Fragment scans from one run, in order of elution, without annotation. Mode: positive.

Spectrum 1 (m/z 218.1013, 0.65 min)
1. 94.080/5
2. 103.058/7
3. 115.054/8
4. 128.048/18
5. 128.069/6
6. 130.061/9
7. 133.091/5
8. 144.078/6
9. 147.045/41
10. 170.021/5
11. 171.089/6
12. 174.055/55
13. 174.105/6
14. 175.059/5
15. 190.048/5
16. 191.032/5
17. 192.066/100
18. 204.046/5

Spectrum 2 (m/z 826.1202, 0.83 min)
1. 146.061/2
2. 159.091/1
3. 188.070/32
4. 189.074/4
5. 205.098/8
6. 540.011/2
7. 622.029/100
8. 623.033/13
9. 624.035/2

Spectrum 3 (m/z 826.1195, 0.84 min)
1. 146.060/3
2. 188.070/28
3. 189.072/4
4. 205.097/8
5. 206.101/1
6. 540.003/2
7. 622.029/100
8. 623.032/13
9. 624.032/2

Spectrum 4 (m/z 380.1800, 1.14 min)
1. 86.063/10
2. 91.053/9
3. 102.056/9
4. 104.052/10
5. 109.049/9
6. 120.079/100
7. 125.006/9
8. 132.073/8
9. 133.063/9
10. 157.071/10
11. 158.032/9
12. 168.034/8
13. 179.077/12
14. 192.053/10
15. 219.150/16
16. 236.101/13
17. 236.944/10
18. 378.115/9

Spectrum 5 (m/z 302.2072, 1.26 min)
1. 86.099/7
2. 110.073/8
3. 113.062/8
4. 113.115/8
5. 121.080/12
6. 136.075/7
7. 143.080/8
8. 168.077/14
9. 174.092/7
10. 179.092/8
11. 194.079/7
12. 199.179/9
13. 213.062/15
14. 255.111/100
15. 260.093/7
16. 261.079/8
17. 273.127/9
18. 288.116/8

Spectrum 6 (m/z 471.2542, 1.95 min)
1. 132.103/15
2. 195.076/12
3. 197.128/10
4. 236.101/15
5. 242.149/39
6. 243.130/24
7. 244.134/13
8. 264.099/24
9. 281.117/21
10. 288.096/13
11. 296.078/100
12. 306.107/11
13. 307.105/10
14. 323.136/14
15. 340.167/12
16. 437.202/12
17. 438.210/11
18. 471.256/11

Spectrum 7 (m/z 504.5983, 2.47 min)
1. 84.046/34
2. 155.081/33
3. 175.118/34
4. 183.150/46
5. 195.076/44
6. 211.120/36
7. 211.143/33
8. 212.103/51
9. 239.114/40
10. 240.098/100
11. 241.081/73
12. 258.143/35
13. 274.187/36
14. 286.188/45
15. 367.172/41
16. 368.158/43
17. 402.280/45
18. 403.231/33

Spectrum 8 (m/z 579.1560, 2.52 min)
1. 110.071/4
2. 130.052/4
3. 136.076/4
4. 181.101/3
5. 214.094/4
6. 226.024/6
7. 229.114/6
8. 249.157/4
9. 286.134/4
10. 301.072/100
11. 302.077/14
12. 303.074/7
13. 312.136/3
14. 319.096/5
15. 354.123/3
16. 402.702/4
17. 481.220/3
18. 501.335/5

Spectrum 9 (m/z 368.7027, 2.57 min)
1. 84.082/13
2. 120.080/100
3. 129.102/43
4. 130.068/42
5. 130.086/35
6. 147.112/30
7. 172.075/26
8. 175.087/51
9. 185.131/14
10. 200.068/21
11. 216.131/13
12. 217.095/26
13. 234.143/42
14. 271.145/24
15. 291.163/40
16. 313.151/17
17. 341.149/13
18. 362.201/30

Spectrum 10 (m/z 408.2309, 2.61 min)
1. 86.099/28
2. 110.071/16
3. 120.081/100
4. 129.102/12
5. 136.076/23
6. 147.112/12
7. 148.058/13
8. 159.076/12
9. 170.059/13
10. 187.073/30
11. 201.123/15
12. 209.098/11
13. 226.122/11
14. 233.164/20
15. 250.122/10
16. 258.105/16
17. 261.139/13
18. 310.177/10

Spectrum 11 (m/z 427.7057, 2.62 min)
1. 120.080/56
2. 129.104/22
3. 130.085/14
4. 136.075/47
5. 137.079/8
6. 141.066/15
7. 147.112/20
8. 159.078/9
9. 175.085/8
10. 195.079/7
11. 217.094/8
12. 226.155/11
13. 233.094/9
14. 235.108/37
15. 244.166/100
16. 245.169/12
17. 283.145/15
18. 358.206/10

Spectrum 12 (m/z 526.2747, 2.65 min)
1. 129.103/11
2. 136.062/46
3. 147.115/18
4. 164.056/33
5. 169.096/17
6. 173.128/100
7. 174.131/11
8. 201.120/16
9. 212.105/10
10. 223.108/37
11. 252.130/15
12. 270.142/18
13. 288.150/9
14. 319.199/15
15. 341.179/14
16. 348.069/10
17. 365.140/10
18. 487.283/19

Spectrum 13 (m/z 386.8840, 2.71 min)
1. 84.081/27
2. 86.102/30
3. 110.070/53
4. 112.088/31
5. 120.082/19
6. 129.103/100
7. 153.101/58
8. 167.118/36
9. 179.117/22
10. 185.128/20
11. 195.114/30
12. 212.142/31
13. 217.079/22
14. 226.118/36
15. 229.156/39
16. 258.814/19
17. 263.137/36
18. 277.138/44

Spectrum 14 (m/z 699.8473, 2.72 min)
1. 84.080/5
2. 110.073/6
3. 129.101/22
4. 148.058/5
5. 184.066/5
6. 213.124/5
7. 226.155/5
8. 227.085/4
9. 229.154/100
10. 230.157/8
11. 252.108/5
12. 253.096/5
13. 300.119/5
14. 340.121/5
15. 409.142/5
16. 467.219/4
17. 634.295/7
18. 699.847/37

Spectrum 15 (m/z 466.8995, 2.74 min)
1. 110.073/56
2. 116.070/20
3. 120.080/28
4. 129.104/34
5. 130.085/20
6. 136.076/50
7. 169.094/22
8. 169.132/23
9. 171.078/16
10. 196.143/24
11. 197.126/36
12. 204.132/15
13. 214.155/18
14. 224.135/18
15. 229.154/100
16. 238.081/16
17. 258.142/17
18. 323.204/22

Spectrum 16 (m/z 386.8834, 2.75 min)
1. 103.056/20
2. 110.070/37
3. 120.082/100
4. 129.099/20
5. 136.074/50
6. 140.081/11
7. 178.141/9
8. 182.079/15
9. 193.093/13
10. 195.112/11
11. 197.134/10
12. 207.113/11
13. 217.118/10
14. 229.150/17
15. 277.138/15
16. 322.674/13
17. 353.185/13
18. 357.197/10

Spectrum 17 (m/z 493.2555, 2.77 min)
1. 110.072/33
2. 120.082/40
3. 129.064/27
4. 129.099/25
5. 136.074/100
6. 147.118/22
7. 155.115/26
8. 195.036/23
9. 201.124/28
10. 209.054/23
11. 223.077/21
12. 229.117/25
13. 235.116/24
14. 249.158/34
15. 350.167/24
16. 421.204/30
17. 466.276/47
18. 478.269/33

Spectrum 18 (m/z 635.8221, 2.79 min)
1. 130.086/32
2. 141.064/45
3. 147.113/100
4. 169.059/32
5. 172.070/33
6. 186.087/58
7. 223.104/24
8. 243.109/49
9. 260.197/88
10. 269.087/26
11. 295.100/45
12. 326.171/100
13. 366.101/29
14. 375.221/81
15. 411.259/23
16. 413.203/53
17. 585.361/76
18. 586.366/37

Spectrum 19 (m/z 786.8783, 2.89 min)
1. 129.106/13
2. 169.064/23
3. 183.110/23
4. 200.140/100
5. 228.135/68
6. 231.171/43
7. 244.089/16
8. 244.130/13
9. 315.131/16
10. 339.162/13
11. 356.191/22
12. 357.193/17
13. 487.316/15
14. 558.252/15
15. 664.808/13
16. 672.805/13
17. 728.344/16
18. 786.879/35

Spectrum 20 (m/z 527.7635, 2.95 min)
1. 120.081/42
2. 129.102/9
3. 130.087/6
4. 136.075/53
5. 137.078/6
6. 147.113/8
7. 160.075/7
8. 178.084/21
9. 187.073/6
10. 215.102/14
11. 219.148/18
12. 223.107/100
13. 224.111/13
14. 244.165/38
15. 247.144/9
16. 251.100/9
17. 355.199/8
18. 362.170/14

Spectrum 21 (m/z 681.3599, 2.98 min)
1. 120.080/31
2. 129.100/15
3. 175.116/38
4. 195.076/16
5. 234.123/100
6. 240.098/41
7. 241.083/18
8. 262.118/50
9. 274.186/30
10. 352.115/18
11. 368.156/28
12. 375.200/22
13. 487.297/24
14. 497.197/17
15. 613.363/84
16. 614.368/21
17. 622.023/17
18. 681.359/81

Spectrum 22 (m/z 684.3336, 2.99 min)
1. 120.082/16
2. 129.067/19
3. 129.098/20
4. 175.117/23
5. 183.149/16
6. 234.120/40
7. 240.094/34
8. 241.082/30
9. 258.108/17
10. 262.118/20
11. 274.185/35
12. 351.129/17
13. 368.155/53
14. 497.201/18
15. 613.363/100
16. 614.373/18
17. 622.023/48
18. 681.359/20

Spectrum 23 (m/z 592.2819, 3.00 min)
1. 120.081/35
2. 126.055/10
3. 136.075/100
4. 137.078/10
5. 147.112/10
6. 181.059/10
7. 189.084/17
8. 199.070/12
9. 217.079/10
10. 219.149/13
11. 223.107/13
12. 226.155/9
13. 244.164/69
14. 245.164/10
15. 283.142/15
16. 355.198/14
17. 362.168/11
18. 558.283/17

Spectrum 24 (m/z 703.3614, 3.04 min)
1. 86.098/28
2. 129.101/100
3. 159.111/33
4. 187.107/39
5. 201.121/32
6. 228.132/86
7. 240.133/26
8. 282.176/33
9. 283.135/27
10. 297.153/67
11. 315.165/63
12. 351.202/29
13. 373.167/46
14. 396.219/61
15. 411.190/30
16. 529.268/51
17. 657.329/64
18. 658.324/24

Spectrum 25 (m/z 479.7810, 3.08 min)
1. 86.098/32
2. 130.087/27
3. 147.114/68
4. 159.077/49
5. 159.113/25
6. 184.072/28
7. 185.164/100
8. 187.070/73
9. 201.121/27
10. 202.081/54
11. 213.159/25
12. 228.134/50
13. 229.117/95
14. 246.179/25
15. 297.155/35
16. 300.157/78
17. 333.213/53
18. 447.253/37

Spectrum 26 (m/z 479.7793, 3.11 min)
1. 86.098/71
2. 110.072/100
3. 120.081/61
4. 129.103/71
5. 136.074/41
6. 147.115/40
7. 157.132/63
8. 159.077/34
9. 166.061/42
10. 183.110/33
11. 185.162/52
12. 187.070/38
13. 187.140/33
14. 201.121/34
15. 228.135/42
16. 229.120/56
17. 237.131/65
18. 300.155/47

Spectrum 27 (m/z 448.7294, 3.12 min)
1. 86.098/28
2. 110.073/18
3. 129.103/22
4. 136.075/60
5. 156.098/20
6. 171.074/15
7. 187.142/18
8. 188.072/19
9. 200.137/21
10. 201.120/28
11. 204.129/17
12. 233.095/16
13. 244.137/18
14. 251.100/100
15. 278.111/32
16. 278.148/27
17. 279.100/19
18. 393.135/15

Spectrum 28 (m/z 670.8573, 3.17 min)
1. 120.081/44
2. 129.102/55
3. 130.049/63
4. 147.075/77
5. 159.112/35
6. 187.106/29
7. 228.136/56
8. 258.108/62
9. 265.153/41
10. 283.140/37
11. 297.155/100
12. 315.165/72
13. 368.230/42
14. 396.225/69
15. 411.187/82
16. 540.229/48
17. 589.249/39
18. 668.302/43

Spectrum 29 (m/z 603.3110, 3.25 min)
1. 120.081/25
2. 129.102/29
3. 130.065/16
4. 136.075/6
5. 172.075/7
6. 175.086/15
7. 189.102/6
8. 217.097/25
9. 233.165/6
10. 234.123/100
11. 235.124/11
12. 245.091/7
13. 262.117/38
14. 313.150/6
15. 316.164/7
16. 358.171/7
17. 375.203/24
18. 501.231/10

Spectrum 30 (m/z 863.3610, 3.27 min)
1. 130.065/35
2. 136.075/27
3. 143.046/23
4. 193.096/23
5. 221.091/17
6. 234.144/45
7. 242.077/57
8. 274.118/100
9. 284.102/19
10. 302.113/72
11. 359.133/91
12. 360.135/18
13. 420.223/41
14. 494.204/17
15. 548.285/17
16. 760.363/18
17. 817.384/33
18. 863.364/45

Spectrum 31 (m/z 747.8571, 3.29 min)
1. 116.071/14
2. 136.079/15
3. 138.058/20
4. 143.113/18
5. 147.077/15
6. 175.071/14
7. 187.143/100
8. 188.149/16
9. 215.140/40
10. 223.116/16
11. 228.133/15
12. 263.138/14
13. 397.204/14
14. 419.134/14
15. 514.285/15
16. 733.398/28
17. 734.396/14
18. 746.010/19

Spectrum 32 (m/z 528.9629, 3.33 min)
1. 86.099/19
2. 102.057/23
3. 120.081/100
4. 129.102/22
5. 136.077/43
6. 175.119/29
7. 187.145/19
8. 197.128/22
9. 198.124/20
10. 199.109/30
11. 215.137/71
12. 226.118/33
13. 227.101/22
14. 233.164/59
15. 249.123/41
16. 277.118/38
17. 491.276/25
18. 513.314/39

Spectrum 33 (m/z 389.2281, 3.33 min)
1. 103.055/6
2. 120.081/100
3. 121.083/8
4. 130.086/13
5. 143.118/6
6. 147.114/11
7. 169.059/8
8. 187.070/22
9. 191.117/19
10. 237.092/13
11. 249.125/11
12. 260.197/12
13. 265.085/18
14. 277.117/15
15. 297.111/6
16. 300.155/8
17. 323.090/6
18. 334.141/9

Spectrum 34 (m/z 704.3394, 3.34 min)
1. 84.083/13
2. 120.080/27
3. 129.101/10
4. 136.074/24
5. 143.119/11
6. 157.062/9
7. 159.087/10
8. 187.144/100
9. 188.146/12
10. 201.085/12
11. 201.123/11
12. 213.160/9
13. 215.139/31
14. 227.098/13
15. 229.116/11
16. 371.198/9
17. 646.367/20
18. 702.376/12

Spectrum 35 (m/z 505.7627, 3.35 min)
1. 103.055/5
2. 120.081/100
3. 121.084/8
4. 129.102/6
5. 147.113/10
6. 197.128/4
7. 199.107/20
8. 215.138/15
9. 227.102/12
10. 249.122/10
11. 258.143/13
12. 267.149/21
13. 268.150/5
14. 276.154/15
15. 277.118/11
16. 373.207/40
17. 374.211/9
18. 474.254/10

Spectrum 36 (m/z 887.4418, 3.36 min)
1. 175.118/42
2. 200.139/65
3. 228.134/42
4. 258.106/60
5. 338.179/51
6. 339.167/92
7. 356.192/59
8. 371.193/34
9. 468.210/100
10. 485.235/73
11. 581.292/44
12. 598.319/68
13. 652.327/50
14. 669.357/78
15. 816.422/69
16. 878.432/49
17. 878.943/34
18. 887.438/81

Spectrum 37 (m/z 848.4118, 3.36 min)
1. 155.081/36
2. 200.139/59
3. 203.138/23
4. 226.120/65
5. 228.134/39
6. 270.108/16
7. 297.155/46
8. 343.161/19
9. 399.152/17
10. 428.250/100
11. 429.254/32
12. 711.823/18
13. 712.325/26
14. 747.347/34
15. 747.851/21
16. 782.865/19
17. 783.359/17
18. 848.415/18

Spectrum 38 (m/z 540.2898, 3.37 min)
1. 120.081/100
2. 121.084/9
3. 129.103/8
4. 175.117/11
5. 199.108/12
6. 215.138/30
7. 226.119/15
8. 227.102/10
9. 240.134/6
10. 249.122/10
11. 267.148/28
12. 277.118/15
13. 295.143/7
14. 355.198/6
15. 491.276/13
16. 491.777/6
17. 496.289/6
18. 513.313/28

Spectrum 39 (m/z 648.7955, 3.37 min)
1. 110.073/12
2. 120.082/11
3. 129.101/7
4. 173.128/7
5. 175.118/10
6. 187.144/10
7. 199.070/6
8. 215.138/6
9. 217.081/7
10. 227.067/6
11. 245.077/6
12. 261.125/9
13. 303.133/45
14. 319.126/6
15. 321.143/100
16. 322.146/13
17. 589.266/6
18. 643.312/10

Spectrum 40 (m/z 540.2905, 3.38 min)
1. 86.098/8
2. 120.081/100
3. 129.101/9
4. 175.119/8
5. 197.129/6
6. 199.106/10
7. 215.139/29
8. 226.119/11
9. 227.103/6
10. 240.132/7
11. 243.134/7
12. 249.122/11
13. 267.147/22
14. 268.150/5
15. 277.117/10
16. 295.143/6
17. 491.273/10
18. 513.313/19

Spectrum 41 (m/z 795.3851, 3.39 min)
1. 136.076/15
2. 182.085/13
3. 187.105/22
4. 201.122/100
5. 202.124/16
6. 229.118/98
7. 314.175/17
8. 318.173/14
9. 328.188/35
10. 330.127/42
11. 429.200/17
12. 432.217/24
13. 558.239/32
14. 620.304/23
15. 657.315/24
16. 658.314/14
17. 735.331/35
18. 736.330/20

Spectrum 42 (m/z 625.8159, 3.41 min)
1. 120.081/5
2. 129.102/17
3. 187.143/75
4. 188.147/10
5. 215.137/12
6. 217.134/6
7. 226.117/9
8. 229.116/6
9. 244.130/8
10. 245.128/7
11. 360.155/6
12. 490.266/7
13. 540.005/7
14. 541.008/13
15. 559.021/6
16. 622.030/25
17. 623.031/100
18. 624.032/20

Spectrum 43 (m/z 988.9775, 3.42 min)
1. 173.129/61
2. 175.118/30
3. 200.139/17
4. 201.121/77
5. 217.077/14
6. 272.170/100
7. 273.171/15
8. 314.206/17
9. 386.212/41
10. 429.232/14
11. 514.266/30
12. 582.286/17
13. 629.302/38
14. 630.298/29
15. 743.404/16
16. 984.527/14
17. 986.489/14
18. 988.979/73

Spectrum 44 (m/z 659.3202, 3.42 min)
1. 120.080/44
2. 129.102/25
3. 136.075/100
4. 173.129/81
5. 201.123/77
6. 203.121/33
7. 216.098/45
8. 217.088/23
9. 218.148/41
10. 219.152/23
11. 227.102/26
12. 231.113/32
13. 244.095/23
14. 255.138/28
15. 272.172/28
16. 329.183/26
17. 347.189/30
18. 629.297/33

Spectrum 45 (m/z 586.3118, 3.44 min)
1. 86.096/14
2. 129.104/22
3. 130.085/16
4. 132.079/12
5. 136.076/89
6. 147.112/36
7. 183.149/100
8. 184.151/13
9. 201.124/21
10. 211.143/53
11. 215.139/11
12. 249.159/52
13. 250.164/15
14. 260.196/56
15. 282.179/15
16. 286.116/13
17. 326.170/56
18. 375.221/25

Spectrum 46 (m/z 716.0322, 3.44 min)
1. 86.097/23
2. 129.104/63
3. 136.076/85
4. 159.091/23
5. 183.151/100
6. 201.087/26
7. 201.123/22
8. 211.142/26
9. 249.160/88
10. 258.145/21
11. 277.155/36
12. 283.141/35
13. 326.170/52
14. 327.171/26
15. 341.170/26
16. 458.259/23
17. 487.259/23
18. 535.278/23

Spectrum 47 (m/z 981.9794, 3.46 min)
1. 173.128/64
2. 201.123/93
3. 272.171/100
4. 314.207/23
5. 373.218/75
6. 374.225/17
7. 429.235/27
8. 501.277/43
9. 530.280/22
10. 599.297/15
11. 616.303/51
12. 617.311/24
13. 729.384/31
14. 857.447/15
15. 971.488/19
16. 973.471/32
17. 973.969/17
18. 981.978/94

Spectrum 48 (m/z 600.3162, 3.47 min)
1. 185.054/21
2. 202.082/14
3. 212.069/9
4. 213.050/14
5. 216.097/24
6. 228.134/14
7. 229.117/18
8. 230.077/100
9. 231.078/10
10. 295.139/14
11. 301.149/12
12. 313.148/15
13. 316.148/9
14. 329.144/43
15. 333.176/11
16. 430.227/31
17. 431.235/10
18. 442.226/9

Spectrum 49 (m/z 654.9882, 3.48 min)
1. 120.082/19
2. 128.108/9
3. 159.090/9
4. 173.128/100
5. 175.119/9
6. 183.113/7
7. 189.085/10
8. 201.122/41
9. 229.118/17
10. 255.143/21
11. 272.172/26
12. 304.121/7
13. 312.154/8
14. 314.204/8
15. 484.254/7
16. 501.278/26
17. 616.303/34
18. 617.313/10

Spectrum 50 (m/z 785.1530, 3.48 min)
1. 129.103/31
2. 136.075/51
3. 183.148/66
4. 184.150/12
5. 211.143/37
6. 229.154/100
7. 230.155/16
8. 249.159/61
9. 277.154/17
10. 282.180/14
11. 326.169/33
12. 341.166/13
13. 396.223/12
14. 413.204/12
15. 715.868/23
16. 716.115/36
17. 716.367/36
18. 716.615/23

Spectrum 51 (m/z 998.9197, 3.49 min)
1. 159.091/58
2. 201.087/26
3. 234.144/35
4. 254.113/19
5. 272.125/30
6. 274.102/100
7. 369.140/20
8. 387.151/89
9. 388.151/14
10. 420.219/32
11. 545.238/18
12. 573.230/38
13. 630.249/57
14. 631.255/21
15. 760.356/15
16. 793.312/14
17. 817.382/29
18. 931.419/14

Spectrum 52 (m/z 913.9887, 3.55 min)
1. 86.097/13
2. 157.134/13
3. 175.119/11
4. 185.128/20
5. 187.106/100
6. 188.115/13
7. 227.176/12
8. 245.121/10
9. 288.155/26
10. 298.205/19
11. 343.193/11
12. 569.210/11
13. 573.285/16
14. 688.285/11
15. 720.879/10
16. 721.380/11
17. 821.448/21
18. 911.947/10

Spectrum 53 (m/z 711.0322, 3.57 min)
1. 86.099/10
2. 136.077/7
3. 169.135/6
4. 173.129/100
5. 174.136/10
6. 175.120/13
7. 201.125/29
8. 216.099/6
9. 229.121/14
10. 285.120/4
11. 330.166/5
12. 344.196/5
13. 398.204/4
14. 411.247/8
15. 418.160/4
16. 579.800/4
17. 644.314/5
18. 687.373/11

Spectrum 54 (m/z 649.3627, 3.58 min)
1. 86.096/33
2. 120.083/44
3. 129.102/45
4. 136.078/37
5. 141.103/60
6. 143.119/57
7. 169.096/39
8. 169.136/100
9. 171.115/33
10. 173.127/33
11. 185.164/30
12. 197.129/48
13. 201.090/60
14. 228.100/33
15. 270.151/27
16. 323.177/31
17. 357.252/37
18. 494.966/29

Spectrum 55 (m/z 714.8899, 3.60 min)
1. 120.081/33
2. 215.139/31
3. 226.118/20
4. 233.165/100
5. 234.167/19
6. 243.134/16
7. 261.159/91
8. 277.118/39
9. 326.173/15
10. 355.198/26
11. 357.212/45
12. 390.202/78
13. 391.207/18
14. 456.246/15
15. 469.241/38
16. 503.283/15
17. 570.290/18
18. 604.338/19

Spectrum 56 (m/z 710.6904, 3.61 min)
1. 120.081/36
2. 129.105/21
3. 136.075/23
4. 197.129/18
5. 215.139/26
6. 226.117/34
7. 233.163/100
8. 243.134/30
9. 261.160/71
10. 277.116/25
11. 326.173/22
12. 355.197/30
13. 357.211/28
14. 390.201/87
15. 469.242/41
16. 503.288/17
17. 570.283/26
18. 604.332/16

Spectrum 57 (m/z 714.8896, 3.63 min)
1. 120.081/38
2. 129.102/14
3. 215.139/30
4. 226.118/23
5. 227.102/13
6. 233.164/100
7. 234.166/17
8. 243.134/20
9. 261.158/90
10. 262.164/16
11. 277.117/29
12. 326.170/14
13. 355.195/26
14. 357.211/42
15. 390.202/72
16. 391.206/19
17. 469.239/34
18. 570.286/16

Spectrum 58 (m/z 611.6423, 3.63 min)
1. 86.099/28
2. 110.072/32
3. 120.080/100
4. 129.102/62
5. 136.076/60
6. 141.100/20
7. 143.118/21
8. 147.113/19
9. 159.092/54
10. 173.127/85
11. 175.086/20
12. 187.142/22
13. 197.127/20
14. 201.122/41
15. 229.116/22
16. 251.118/20
17. 262.122/27
18. 301.069/44

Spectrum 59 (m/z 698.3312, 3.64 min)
1. 120.081/28
2. 129.101/27
3. 130.084/24
4. 136.075/100
5. 147.112/22
6. 159.094/23
7. 170.059/22
8. 173.130/28
9. 183.113/23
10. 201.124/54
11. 215.137/23
12. 217.135/33
13. 226.116/26
14. 228.131/33
15. 251.105/22
16. 267.116/23
17. 272.172/23
18. 486.286/22

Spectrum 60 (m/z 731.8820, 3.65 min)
1. 120.081/69
2. 215.138/20
3. 226.119/25
4. 227.103/12
5. 243.135/12
6. 249.122/14
7. 267.148/100
8. 268.152/19
9. 277.117/25
10. 295.143/76
11. 296.147/14
12. 340.186/12
13. 355.197/25
14. 357.213/36
15. 424.185/66
16. 425.189/16
17. 469.239/29
18. 570.288/17

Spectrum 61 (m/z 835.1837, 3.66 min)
1. 86.096/35
2. 120.081/23
3. 129.102/35
4. 130.088/22
5. 136.075/73
6. 183.148/100
7. 184.156/25
8. 201.123/21
9. 211.144/61
10. 245.112/32
11. 249.159/68
12. 250.160/26
13. 277.152/21
14. 326.171/36
15. 429.265/42
16. 765.912/23
17. 766.395/39
18. 799.900/23

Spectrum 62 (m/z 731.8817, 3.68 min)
1. 120.081/66
2. 129.103/13
3. 215.138/18
4. 226.117/19
5. 227.102/12
6. 243.135/13
7. 249.122/14
8. 267.148/100
9. 268.153/18
10. 277.117/21
11. 295.144/66
12. 296.146/12
13. 355.196/16
14. 357.212/33
15. 424.184/52
16. 425.190/15
17. 469.242/33
18. 570.286/16

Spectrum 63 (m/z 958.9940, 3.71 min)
1. 216.095/10
2. 228.129/9
3. 229.115/8
4. 234.119/9
5. 246.141/11
6. 262.113/8
7. 295.135/10
8. 296.138/4
9. 313.146/15
10. 333.171/10
11. 375.195/9
12. 412.208/9
13. 413.195/5
14. 430.224/100
15. 431.226/20
16. 543.306/11
17. 758.402/4
18. 958.994/6

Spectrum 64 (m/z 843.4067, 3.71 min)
1. 129.100/15
2. 216.094/13
3. 219.078/34
4. 235.112/28
5. 244.088/19
6. 247.071/15
7. 301.107/22
8. 348.183/14
9. 361.109/21
10. 495.246/25
11. 496.232/14
12. 601.189/13
13. 618.206/27
14. 632.303/16
15. 729.356/100
16. 730.362/26
17. 731.368/14
18. 843.404/57

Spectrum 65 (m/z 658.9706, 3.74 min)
1. 173.122/100
2. 174.125/9
3. 175.112/12
4. 201.115/41
5. 217.073/10
6. 226.075/12
7. 229.110/12
8. 244.084/17
9. 255.136/24
10. 272.160/24
11. 357.164/15
12. 400.133/9
13. 403.200/13
14. 468.190/9
15. 514.225/10
16. 531.253/40
17. 646.276/41
18. 647.276/12

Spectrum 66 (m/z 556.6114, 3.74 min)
1. 86.096/8
2. 141.097/8
3. 156.097/19
4. 166.056/12
5. 187.065/7
6. 201.116/100
7. 202.119/9
8. 207.117/12
9. 216.090/9
10. 234.137/9
11. 235.111/33
12. 242.141/15
13. 244.083/20
14. 257.132/8
15. 301.105/10
16. 348.181/8
17. 355.114/7
18. 495.240/17

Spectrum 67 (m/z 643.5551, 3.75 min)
1. 110.068/39
2. 120.077/22
3. 129.098/13
4. 130.083/13
5. 147.107/27
6. 186.117/17
7. 197.121/29
8. 214.111/27
9. 215.131/100
10. 243.101/13
11. 243.125/20
12. 260.188/29
13. 390.168/13
14. 425.702/12
15. 439.704/17
16. 446.283/20
17. 489.239/14
18. 574.335/13

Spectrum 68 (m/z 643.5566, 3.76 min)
1. 110.069/50
2. 120.078/26
3. 129.098/20
4. 130.085/14
5. 147.109/25
6. 186.116/17
7. 187.102/17
8. 197.121/37
9. 198.080/16
10. 214.112/33
11. 215.132/100
12. 243.102/17
13. 243.126/33
14. 260.188/31
15. 425.704/15
16. 439.704/15
17. 446.284/17
18. 537.758/16

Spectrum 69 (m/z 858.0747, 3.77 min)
1. 171.071/19
2. 201.116/18
3. 215.134/75
4. 219.072/53
5. 235.112/23
6. 243.126/29
7. 244.085/29
8. 247.067/34
9. 301.106/21
10. 361.110/30
11. 495.237/26
12. 601.184/16
13. 610.292/16
14. 618.203/17
15. 729.346/100
16. 730.346/33
17. 842.419/27
18. 858.073/37

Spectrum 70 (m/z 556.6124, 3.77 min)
1. 86.093/26
2. 110.067/45
3. 129.100/27
4. 136.071/27
5. 147.107/24
6. 156.075/27
7. 166.055/24
8. 187.139/30
9. 201.117/98
10. 207.117/29
11. 212.094/25
12. 215.132/52
13. 227.167/38
14. 229.108/26
15. 229.147/100
16. 235.111/56
17. 242.141/39
18. 495.240/21

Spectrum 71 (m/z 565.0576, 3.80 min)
1. 120.081/100
2. 121.082/38
3. 129.102/36
4. 159.090/24
5. 166.089/29
6. 175.119/24
7. 189.087/20
8. 197.124/30
9. 201.121/33
10. 210.119/25
11. 211.107/24
12. 213.086/29
13. 229.115/19
14. 339.160/23
15. 468.204/22
16. 484.290/20
17. 485.226/29
18. 563.301/21

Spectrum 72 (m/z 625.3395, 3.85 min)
1. 120.079/2
2. 129.103/3
3. 212.102/2
4. 331.954/1
5. 354.172/2
6. 393.967/4
7. 413.977/2
8. 415.972/2
9. 455.988/2
10. 475.995/2
11. 477.989/5
12. 478.988/1
13. 540.006/12
14. 541.009/3
15. 558.015/4
16. 618.999/1
17. 622.028/100
18. 623.032/33

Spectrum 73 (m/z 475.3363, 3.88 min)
1. 128.071/13
2. 128.105/9
3. 130.085/35
4. 142.122/10
5. 173.127/13
6. 189.122/66
7. 193.121/11
8. 208.169/10
9. 211.132/16
10. 212.135/9
11. 271.200/100
12. 272.204/13
13. 293.209/65
14. 294.211/10
15. 311.219/22
16. 312.223/10
17. 343.221/31
18. 475.335/12

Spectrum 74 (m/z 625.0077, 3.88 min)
1. 120.081/3
2. 201.122/2
3. 289.942/2
4. 331.954/2
5. 351.959/1
6. 393.972/5
7. 413.975/2
8. 415.973/2
9. 455.987/3
10. 457.984/1
11. 475.992/4
12. 477.988/6
13. 540.006/14
14. 541.008/4
15. 558.015/5
16. 559.021/1
17. 622.028/100
18. 623.031/30

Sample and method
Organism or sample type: Mus musculus
MS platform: impact
This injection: material: caecum tissue; method: C18 RP-UHPLC, Bruker Maxis Impact, positive ESI; health: healthy; extract: methanol-water (1:1)
Dataset: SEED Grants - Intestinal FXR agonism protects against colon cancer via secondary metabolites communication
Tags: SEED Grants, Mouse, GNPS, Metabolomics
MassIVE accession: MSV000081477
